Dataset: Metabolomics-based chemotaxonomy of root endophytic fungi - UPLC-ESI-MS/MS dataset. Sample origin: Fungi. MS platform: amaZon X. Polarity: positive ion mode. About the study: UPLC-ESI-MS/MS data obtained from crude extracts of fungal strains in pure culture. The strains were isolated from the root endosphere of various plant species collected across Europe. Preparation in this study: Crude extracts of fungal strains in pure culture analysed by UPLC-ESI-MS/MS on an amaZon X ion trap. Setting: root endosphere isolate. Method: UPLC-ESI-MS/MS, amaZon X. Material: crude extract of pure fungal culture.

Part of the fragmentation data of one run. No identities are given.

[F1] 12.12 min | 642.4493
strong (>30%): 597.2119 579.1862 329.1636 461.1272 598.2191
medium (5-30%): 311.0777 330.0847 391.1444 443.1804 463.0952 580.2465 462.1312 328.8803 623.3834 313.2209 624.3112 599.1262 309.1959 241.0309 462.6555 625.2554 316.1734 444.1760 315.1547 459.1298 581.1504 405.0546 243.0272

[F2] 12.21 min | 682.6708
strong (>30%): 568.2290 596.2120 569.2495
medium (5-30%): 482.2053 597.2139 483.2643 550.2627 570.1898 654.3273
weak (<5%): 284.0887 308.1031

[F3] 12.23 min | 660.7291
strong (>30%): 519.2149 417.2527 632.3117 520.3028
medium (5-30%): 633.3395 418.2714 547.2242 548.2047 285.9712
weak (<5%): 634.3636

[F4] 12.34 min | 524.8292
strong (>30%): 359.2047 313.2755 360.1892 359.6965
medium (5-30%): 314.2999 360.6947 361.2164 479.1767 358.2183 331.2033 332.2225
weak (<5%): 387.1133 481.2535 357.6759

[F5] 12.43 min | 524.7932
strong (>30%): 313.2873 359.2132 359.6987 360.2012
medium (5-30%): 360.7076 314.3113 331.2017 479.3174 361.2148 387.1682 481.2657
weak (<5%): 358.7563 358.2248

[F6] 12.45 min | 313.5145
strong (>30%): 257.2301 123.1383 239.1843
medium (5-30%): 151.1421 286.3258 296.3348 165.1253 137.1026 258.2964 125.0098 219.0644 117.0738 173.1474 238.8032 116.1153 221.2030 266.9311 103.0784 297.2772 179.1398 155.0846
weak (<5%): 174.0532 292.8035 139.1231 127.1139 155.8971 131.1262

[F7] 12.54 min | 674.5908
strong (>30%): 417.2294
medium (5-30%): 418.2247 258.1312

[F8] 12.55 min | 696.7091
strong (>30%): 582.2252 583.2228 422.2003
medium (5-30%): 497.2247 584.2308 423.1927 336.1077 240.0576 453.1894 555.1818 598.1993 498.1897
weak (<5%): 280.0219 326.1239 280.1977

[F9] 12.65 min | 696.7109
strong (>30%): 582.2508 583.2186 422.2236
medium (5-30%): 497.1662 280.1197 453.2263 308.1326 336.1079 598.2437 584.1489 423.1785 498.1712 412.2062
weak (<5%): 555.1927

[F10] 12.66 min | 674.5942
strong (>30%): 417.2219
medium (5-30%): 418.2443 258.1372

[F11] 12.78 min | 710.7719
strong (>30%): 596.2638 597.2190 422.2201
medium (5-30%): 497.2009 308.1463 453.2484 280.1180 498.2227 423.2104 336.1262 598.2878 583.1845 612.2465
weak (<5%): 412.1470 555.2837 539.3022

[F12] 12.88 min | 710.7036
strong (>30%): 596.2601 597.2429 422.1942
medium (5-30%): 497.1501 453.2675 583.2086 280.0975 423.2218 308.0984 498.1859 598.2783 336.1243
weak (<5%): 511.2300 436.2363 412.1983 624.2548 663.3815

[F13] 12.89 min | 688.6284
strong (>30%): 431.2540
medium (5-30%): 669.4080 432.2605 670.3794 510.4586 258.1456

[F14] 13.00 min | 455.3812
strong (>30%): 415.1531 413.0090 434.2745 311.2225 437.4013 432.7909 413.2711 412.1035 437.8441
medium (5-30%): 410.0772 432.1052 433.2280 431.3569 434.6609 453.2828 378.9250 308.9517 418.1787 364.3349 313.2716 411.3497 449.7070 439.1965 435.3908 338.9913 396.9187 367.8030 360.0833

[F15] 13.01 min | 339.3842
strong (>30%): 321.3465 303.2708
medium (5-30%): 251.0815 322.3442 279.2469 187.1575 333.9602 265.2349 182.8655 183.9906 186.2260 167.1469 113.1471 158.9593 190.9683 212.9626 151.0533 177.1154 255.1297 323.1782 215.0844 134.9906

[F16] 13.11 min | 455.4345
strong (>30%): 413.1619 437.2360 244.2590 415.1460 436.3151 411.3424 435.3044
medium (5-30%): 312.2991 433.3979 432.5117 412.1212 394.9979 439.2948 431.7939 432.2213 317.0687 431.9949 438.2131 272.2414 436.0450 240.2464 449.5234 287.0692 379.3584 395.2328 433.9336 410.1971 315.2070

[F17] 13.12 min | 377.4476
strong (>30%): 293.2256 251.1511
medium (5-30%): 253.1727 283.2339 307.2047 294.2548 213.1893 183.1150 297.2110 227.1743 197.1410 279.2021 252.1794 311.2427 237.1683 269.2073 239.1464 211.1420 295.2553 209.1053 308.2156
weak (<5%): 157.1489 155.1183 223.1559 185.1465

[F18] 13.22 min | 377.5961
strong (>30%): 293.2060 251.1566
medium (5-30%): 253.1533 294.2325 297.2229 307.1808 283.1789 252.1605 269.1995 171.1399 183.1038 157.0816 197.1655 185.1577 159.1093 237.1192 155.0842 250.1892 279.1990 211.1153 227.1725 308.2081 213.1835 209.1173 335.2569 223.1606
weak (<5%): 254.2390 281.2139

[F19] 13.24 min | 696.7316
strong (>30%): 582.2358 583.2685 422.2245
medium (5-30%): 497.1556 459.2257 280.1451 584.1895 423.2208 598.2025 412.2134 308.1083 453.2164 694.5205 337.1111 610.1733 484.2027 679.3134 336.1299 639.3182 498.2178
weak (<5%): 678.1929

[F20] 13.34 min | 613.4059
strong (>30%): 335.1998 299.1724 301.1997
medium (5-30%): 598.1573 337.2181 336.2315 595.2808 317.1738 597.3386 594.1635 300.1665 338.2280 499.2652 319.1465 302.0933
weak (<5%): 566.8070 596.2742 321.1466 435.0881

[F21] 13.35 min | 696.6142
strong (>30%): 582.2615 422.2059 583.2263 497.1801
medium (5-30%): 694.4858 584.2278 412.1818 280.0786 336.0495 308.0972 555.2812 484.2893 453.1820 326.1701
weak (<5%): 498.1788 423.1793 309.1420 600.2432 679.3319 564.2959 649.2256 678.3956

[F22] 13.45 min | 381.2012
strong (>30%): 253.1652 254.1662 295.1810 309.1913 159.1771
medium (5-30%): 145.1188 147.1338 158.1750 215.1820 135.1315 144.1087 219.1470 364.2971 157.1235 226.2159 351.2636 251.1746 225.1836 187.1784 252.1558 257.1334 161.1137 227.2718 363.3577 323.1852 186.9427 324.0844 335.1642

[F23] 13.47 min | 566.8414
strong (>30%): 387.2364 341.3193 388.2302 387.7234
medium (5-30%): 342.3075 388.7487 507.2790 389.2188 415.2021 359.2278
weak (<5%): 509.2773 385.7325

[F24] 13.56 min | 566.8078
strong (>30%): 387.2585 341.3175 388.2477 387.7672
medium (5-30%): 388.7520 342.3410 385.7244 415.1528 386.7868
weak (<5%): 359.2449 507.2335

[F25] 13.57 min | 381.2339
strong (>30%): 309.2397 253.1535 323.2346 252.9624 295.1780 281.1541 351.1752 143.0088
medium (5-30%): 255.2269 213.0969 226.2405 252.0843 273.1781 296.2354 283.1990 197.1781 201.1570 199.0645 193.1469 177.1468 363.3119 145.0502 195.1783 159.1190 361.3284 349.2093 260.0849 294.2094

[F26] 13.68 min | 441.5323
strong (>30%): 422.7406 137.0218 308.0843 350.0540 424.2201 271.1988 202.0217 423.2337 302.0674 386.2988 287.1469 413.2291 315.0853 335.1779 256.8741 349.2943 355.3030 142.9594 245.2095
medium (5-30%): 259.1783 395.2401 431.3655 389.3348 133.1159 398.1785 252.0843 425.2981 405.4062

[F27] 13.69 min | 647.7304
strong (>30%): 441.2785 591.3216 385.1953
medium (5-30%): 442.2489 347.1636 592.3762 613.3264 329.1784 291.0992 235.0542 386.1921 645.4064 535.3116 403.1715
weak (<5%): 629.3286 593.2855 479.2698

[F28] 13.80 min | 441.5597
strong (>30%): 423.2947 424.2693 425.2726 422.3777
medium (5-30%): 242.2329 199.1041 422.1764 313.0732 400.2378 329.2741 303.2424 217.0312 405.2509 382.2828 396.3515 230.2423 367.0659 432.7750 396.1443 270.2323 384.2860 324.1717 175.1298 170.1386 273.1375 319.1121 184.8929 413.3130

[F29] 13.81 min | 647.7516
strong (>30%): 441.2678 591.3199 385.2269
medium (5-30%): 442.2740 592.2964 329.1655 347.1679 291.1032 235.0275 386.2392 423.2505
weak (<5%): 479.2219 535.1921 645.5384

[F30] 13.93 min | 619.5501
strong (>30%): 600.3566 594.6150 603.3716 320.3051 573.3265 420.2365 602.2690 595.2746
medium (5-30%): 335.2616 601.3455 551.1430 601.0979 601.6187 340.3659 561.3990 559.3051 585.3181 338.2213 577.2271 531.3204 333.2274 419.1651 608.7095 392.1017 447.3976 396.3415 583.1781 535.3529
